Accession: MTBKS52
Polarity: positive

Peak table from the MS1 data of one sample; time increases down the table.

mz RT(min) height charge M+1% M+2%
201.016 5.84 3.1e1 - - -
114.974 5.86 1.2e1 - - -
112.970 5.89 9.1e0 - - -
237.966 5.89 3.4e1 - - -
182.993 5.91 2.7e1 - - -
111.985 5.91 1.9e1 - - -
100.515 5.92 1.3e1 - - -
331.107 5.92 6.5e0 - - -
156.016 5.92 4.1e0 - - -
186.963 5.94 3.1e1 - - -
772.222 5.94 4.1e0 - - -
110.021 5.96 1.8e1 - - -
159.974 5.96 1.7e1 - - -
140.960 5.97 6.1e0 - - -
158.006 5.99 1.8e1 - - -
102.015 6.02 7.1e0 - - -
775.233 6.03 2.9e1 - - -
185.991 6.03 2.1e1 - - -
112.021 6.05 2.3e1 - - -
775.218 6.05 2.6e1 - - -
111.525 6.07 8.1e0 - - -
671.206 6.08 2.1e1 - - -
102.020 6.09 1.1e1 - - -
117.942 6.10 7.1e0 - - -
112.018 6.11 3.0e1 - - -
629.146 6.11 2.5e1 1 32 -
151.041 6.11 5.1e0 - - -
102.512 6.11 4.1e0 - - -
111.989 6.11 1.6e1 - - -
114.973 6.11 1.0e1 - - -
159.972 6.11 7.5e0 - - -
493.129 6.11 5.1e0 - - -
113.024 6.13 1.1e1 - - -
158.010 6.14 1.1e1 - - -
156.967 6.14 8.9e0 - - -
145.939 6.15 9.1e0 - - -
107.077 6.15 9.1e0 - - -
130.004 6.16 5.1e0 - - -
201.014 6.16 2.9e1 - - -
115.970 6.16 1.7e1 - - -
130.975 6.17 4.1e1 - - -
186.959 6.18 3.1e1 - - -
208.950 6.18 4.1e0 - - -
111.521 6.19 9.1e0 - - -
117.935 6.20 6.1e0 - - -
112.522 6.22 6.7e0 - - -
112.019 6.22 2.7e1 - - -
151.956 6.22 7.1e0 - - -
159.968 6.23 1.0e1 - - -
185.003 6.27 4.1e0 - - -
110.521 6.28 6.1e0 - - -
117.968 6.29 8.1e0 - - -
107.085 6.29 4.1e0 - - -
179.148 6.30 2.0e1 - - -
399.210 6.30 9.1e0 - - -
155.004 6.31 4.3e1 - - -
182.986 6.31 2.3e1 - - -
669.193 6.32 2.9e1 - - -
138.002 6.32 5.1e0 - - -
113.025 6.33 4.6e0 - - -
115.974 6.33 1.5e1 - - -
547.307 6.38 1.4e1 - - -
201.015 6.38 3.1e1 - - -
797.272 6.38 2.3e1 - - -
100.513 6.40 1.7e1 - - -
142.967 6.40 1.1e1 - - -
159.974 6.41 1.4e1 - - -
131.976 6.41 5.1e0 - - -
112.530 6.41 4.1e0 - - -
130.009 6.42 6.5e0 - - -
115.973 6.43 1.7e1 - - -
112.966 6.43 9.0e0 - - -
153.006 6.44 5.1e0 - - -
149.959 6.45 9.1e0 - - -
117.941 6.45 7.8e0 - - -
144.988 6.45 4.5e0 - - -
156.972 6.46 1.1e1 - - -
111.990 6.47 2.5e1 - - -
117.969 6.47 7.1e0 - - -
303.886 6.47 6.3e0 - - -
110.023 6.49 2.1e1 - - -
115.970 6.52 1.7e1 - - -
113.022 6.52 7.1e0 - - -
182.991 6.53 2.9e1 - - -
169.985 6.53 1.6e1 - - -
114.974 6.53 1.0e1 - - -
185.988 6.54 1.9e1 - - -
158.011 6.54 1.0e1 - - -
102.096 6.55 3.0e1 - - -
143.972 6.55 1.0e1 - - -
186.968 6.56 3.9e1 - - -
112.021 6.58 3.0e1 - - -
142.970 6.58 1.9e1 - - -
185.995 6.59 1.6e1 - - -
549.314 6.59 1.5e1 - - -
102.134 6.59 4.1e0 - - -
201.019 6.60 3.1e1 - - -
111.520 6.60 7.1e0 - - -
977.293 6.60 5.1e0 - - -
169.988 6.64 1.4e1 - - -
159.982 6.64 7.5e0 - - -
102.037 6.64 5.1e0 - - -
107.072 6.66 5.1e0 - - -
241.892 6.66 1.1e1 - - -
184.985 6.67 1.0e1 - - -
303.904 6.67 8.4e0 - - -
155.007 6.68 4.2e1 - - -
102.030 6.68 1.1e1 - - -
147.978 6.68 5.1e0 - - -
139.969 6.69 1.5e1 - - -
117.971 6.69 8.4e0 - - -
145.937 6.71 1.5e1 - - -
111.520 6.71 5.7e0 - - -
121.127 6.72 7.1e0 - - -
130.974 6.74 4.4e1 - - -
114.977 6.74 8.8e0 - - -
127.975 6.74 5.1e0 - - -
185.991 6.75 1.4e1 - - -
129.954 6.75 5.1e0 - - -
112.965 6.77 9.1e0 - - -
126.972 6.77 7.5e0 - - -
303.904 6.77 6.1e0 - - -
703.334 6.77 4.1e0 - - -
137.991 6.77 9.1e0 - - -
112.968 6.80 1.1e1 - - -
117.957 6.80 7.3e0 - - -
112.524 6.80 7.1e0 - - -
102.516 6.80 4.1e0 - - -
331.099 6.81 4.4e0 - - -
111.989 6.83 2.5e1 - - -
117.942 6.83 4.6e0 - - -
155.003 6.84 3.8e1 - - -
102.015 6.84 4.6e0 - - -
111.524 6.86 1.3e1 - - -
242.893 6.86 4.1e0 - - -
155.980 6.87 4.1e0 - - -
102.035 6.88 7.1e0 - - -
139.988 6.89 1.7e1 - - -
169.986 6.90 2.3e1 - - -
145.935 6.90 1.1e1 - - -
100.512 6.91 1.8e1 - - -
115.969 6.93 1.8e1 - - -
184.992 6.93 1.1e1 - - -
153.986 6.93 8.1e0 - - -
112.019 6.96 3.2e1 - - -
201.013 6.96 3.2e1 - - -
182.991 6.96 2.9e1 - - -
185.994 6.96 1.7e1 - - -
117.963 6.96 6.1e0 - - -
102.514 6.96 5.1e0 - - -
165.989 6.97 5.1e0 - - -
114.976 6.98 9.7e0 - - -
143.964 6.98 9.1e0 - - -
102.013 6.98 5.1e0 - - -
557.172 6.99 1.5e1 - - -
497.154 6.99 3.0e1 - - -
142.972 6.99 1.4e1 - - -
211.153 6.99 7.1e0 - - -
137.968 6.99 4.1e0 - - -
155.008 7.00 3.8e1 - - -
117.944 7.00 8.1e0 - - -
100.015 7.00 7.1e0 - - -
115.975 7.01 1.4e1 - - -
236.948 7.04 8.1e0 - - -
159.981 7.05 1.0e1 - - -
186.964 7.06 3.4e1 - - -
143.968 7.06 1.3e1 - - -
125.968 7.06 4.1e0 - - -
142.977 7.07 1.2e1 - - -
130.019 7.07 9.2e0 - - -
107.076 7.07 4.7e0 - - -
137.990 7.08 7.1e0 - - -
101.014 7.09 4.1e0 - - -
201.019 7.09 3.4e1 - - -
114.978 7.11 8.6e0 - - -
186.967 7.12 3.3e1 - - -
505.369 7.12 1.4e1 - - -
112.021 7.13 2.9e1 - - -
159.121 7.13 2.7e1 - - -
235.178 7.13 2.0e1 - - -
307.099 7.14 2.6e1 - - -
387.156 7.14 2.3e1 - - -
213.156 7.14 2.0e1 - - -
196.142 7.15 1.3e1 - - -
393.143 7.15 6.1e0 - - -
385.157 7.15 3.6e1 - - -
100.512 7.15 1.8e1 - - -
111.993 7.15 1.2e1 - - -
713.242 7.15 1.1e1 - - -
115.978 7.15 1.0e1 - - -
692.374 7.15 8.1e0 - - -
497.151 7.18 2.3e1 - - -
135.120 7.19 1.1e1 - - -
115.972 7.20 1.7e1 - - -
241.889 7.20 1.3e1 - - -
172.009 7.21 1.3e1 - - -
100.015 7.21 6.1e0 - - -
158.012 7.22 1.4e1 - - -
156.010 7.22 8.1e0 - - -
202.025 7.24 6.1e0 - - -
